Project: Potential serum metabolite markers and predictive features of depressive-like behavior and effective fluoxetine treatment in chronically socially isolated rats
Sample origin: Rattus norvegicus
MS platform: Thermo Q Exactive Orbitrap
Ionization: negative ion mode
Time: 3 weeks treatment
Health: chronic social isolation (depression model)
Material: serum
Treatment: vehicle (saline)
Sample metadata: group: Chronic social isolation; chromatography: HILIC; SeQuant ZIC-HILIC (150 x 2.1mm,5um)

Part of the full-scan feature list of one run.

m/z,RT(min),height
89.0416,24.83,1.3e4
386.8412,24.83,1.0e4
103.9213,24.83,7.9e3
171.9874,24.83,7.7e3
180.9246,24.83,7.5e3
89.0279,24.88,2.0e5
91.0294,24.88,1.8e5
336.8587,24.88,3.8e4
180.9005,24.88,3.3e4
112.9892,24.88,2.9e4
207.9192,24.88,1.7e4
245.8746,24.88,7.5e3
86.0002,24.94,1.6e5
89.0468,24.94,3.5e4
199.8876,25.00,9.1e3
61.9883,25.05,5.1e5
89.0158,25.05,3.1e4
197.8905,25.05,2.4e4
146.9695,25.05,7.9e3
149.9982,25.05,7.4e3
83.0255,25.11,7.7e4
394.8903,25.11,8.4e3
89.0477,25.16,4.9e4
98.9078,25.16,1.6e4
91.0294,25.22,1.7e5
112.9914,25.22,1.4e4
337.0128,25.22,8.8e3
130.8764,25.22,8.5e3
334.8632,25.22,7.8e3
153.0316,25.22,7.0e3
92.0382,25.33,8.6e3
120.9025,25.39,5.8e4
77.0157,25.39,1.4e4
300.9628,25.39,1.3e4
89.0426,25.39,9.7e3
89.0225,25.44,2.2e5
89.0343,25.44,2.9e4
75.0090,25.50,3.2e5
66.0097,25.55,5.7e4
89.0029,25.55,5.2e4
89.0340,25.61,3.0e4
89.0138,25.61,1.7e4
136.0164,25.61,8.0e3
191.1086,25.66,9.1e3
181.9314,25.66,7.5e3
126.9392,25.72,6.9e3
155.8753,25.78,1.6e5
83.0255,25.78,8.7e4
157.8732,25.78,8.3e4
183.8491,25.78,5.5e4
165.0567,25.78,7.2e3
86.0002,25.83,2.0e5
118.9054,25.83,1.6e5
66.0097,25.83,7.0e4
89.0341,25.83,3.9e4
185.8461,25.83,3.6e4
159.8706,25.83,2.8e4
112.9912,25.83,1.4e4
176.8182,25.83,7.1e3
61.9883,25.89,5.3e5
77.0157,25.89,1.4e4
89.0039,25.94,2.1e4
137.0256,26.00,4.6e4
89.0430,26.00,8.8e3
186.0464,26.00,8.1e3
75.0090,26.06,2.9e5
128.9345,26.06,2.5e5
154.9485,26.06,8.4e3
208.9351,26.11,1.5e4
235.9539,26.11,1.4e4
282.9577,26.11,8.0e3
83.0255,26.28,7.7e4
89.0340,26.34,2.6e4
89.0384,26.34,7.0e3
89.0476,26.39,4.5e4
89.0019,26.39,3.1e4
214.9711,26.39,8.9e3
120.9025,26.50,5.1e4
89.0149,26.50,3.0e4
77.0157,26.56,1.2e4
89.0071,26.56,9.9e3
154.9973,26.56,7.3e3
73.9708,26.62,5.3e4
75.0090,26.67,2.7e5
129.0571,26.67,1.9e5
118.9054,26.67,1.6e5
116.9085,26.67,1.5e5
166.8341,26.67,7.3e4
138.0320,26.67,2.8e4
141.8691,26.73,2.5e5
159.8797,26.73,2.3e5
157.8843,26.73,1.9e4
160.8360,26.73,1.4e4
288.7664,26.73,7.3e3
146.9697,26.73,7.3e3
103.0412,26.78,2.8e5
238.8586,26.78,9.1e3
142.8769,26.78,7.7e3
146.9842,26.84,5.6e4
149.9981,26.84,9.0e3
128.9346,26.90,2.3e5
89.0350,26.90,2.3e4
89.0072,26.90,9.1e3
141.8692,27.01,2.9e5
89.0280,27.01,1.5e5
118.9054,27.01,1.5e5
140.9873,27.01,3.9e4
163.8739,27.01,2.9e4
174.8298,27.01,1.6e4
210.8679,27.01,1.4e4
215.0105,27.01,7.3e3
138.0320,27.07,3.1e4
162.8346,27.07,1.4e4
185.8966,27.07,9.6e3
77.0156,27.07,9.5e3
75.0090,27.18,2.6e5
191.8559,27.18,1.2e5
135.0310,27.18,1.7e4
187.8724,27.18,7.9e3
206.7897,27.18,7.1e3
132.8691,27.23,2.9e5
159.8797,27.23,2.4e5
86.0002,27.23,2.4e5
161.8768,27.23,1.4e5
158.8477,27.23,1.4e5
83.0255,27.23,9.6e4
66.0097,27.23,8.4e4
139.8740,27.23,2.6e4
162.8330,27.29,1.6e4
142.8696,27.35,9.5e3
190.8594,27.40,2.0e4
317.8302,27.40,1.1e4
89.0423,27.40,7.7e3
185.8665,27.46,7.0e4
61.9884,27.52,5.1e5
138.0320,27.52,3.1e4
89.0071,27.63,8.9e3
207.8374,27.68,2.0e4
205.8403,27.68,1.6e4
213.8841,27.68,7.0e3
61.9882,27.74,5.6e5
89.0474,27.74,3.5e4
89.0348,27.74,1.6e4
315.8332,27.74,1.5e4
77.0157,27.74,9.7e3
86.0002,27.79,2.3e5
183.8988,27.79,1.5e4
143.8663,27.91,2.2e5
122.8956,27.91,8.7e4
216.8771,27.91,6.3e4
89.0031,27.91,2.9e4
186.8984,27.91,2.3e4
168.8880,27.91,1.9e4
162.8474,27.91,1.2e4
187.8704,27.91,8.1e3
163.9093,27.96,3.3e4
124.8925,27.96,2.7e4
207.9191,27.96,1.4e4
212.8853,27.96,1.2e4
90.0285,28.02,5.1e5
91.0294,28.02,1.0e5
141.8692,28.08,3.9e5
214.8806,28.08,2.1e5
103.0412,28.08,1.7e5
146.9398,28.08,1.1e5
125.8744,28.08,4.8e4
145.8633,28.08,3.8e4
127.8715,28.08,3.1e4
256.8221,28.08,2.8e4
241.8992,28.08,2.2e4
90.0312,28.08,1.2e4
223.8400,28.08,1.1e4
160.8517,28.08,9.8e3
336.8587,28.08,9.6e3
188.8955,28.08,8.4e3
123.9033,28.08,7.8e3
164.0000,28.08,7.3e3
86.0002,28.13,2.2e5
75.0090,28.13,1.9e5
178.8813,28.13,6.5e4
138.0320,28.13,3.0e4
89.0474,28.13,2.9e4
165.9069,28.13,1.8e4
137.9063,28.13,1.7e4
139.9043,28.13,8.8e3
186.9153,28.19,1.3e4
119.9483,28.30,1.5e5
162.8483,28.30,9.9e3
323.7355,28.30,9.4e3
255.8224,28.36,4.1e5
257.8194,28.36,3.9e5
86.0002,28.36,2.7e5
132.8691,28.36,2.1e5
75.0089,28.36,1.9e5
259.8161,28.36,1.3e5
129.0571,28.36,1.3e5
201.8028,28.36,8.5e4
219.8458,28.36,7.3e4
261.8130,28.36,2.1e4
222.8304,28.36,1.5e4
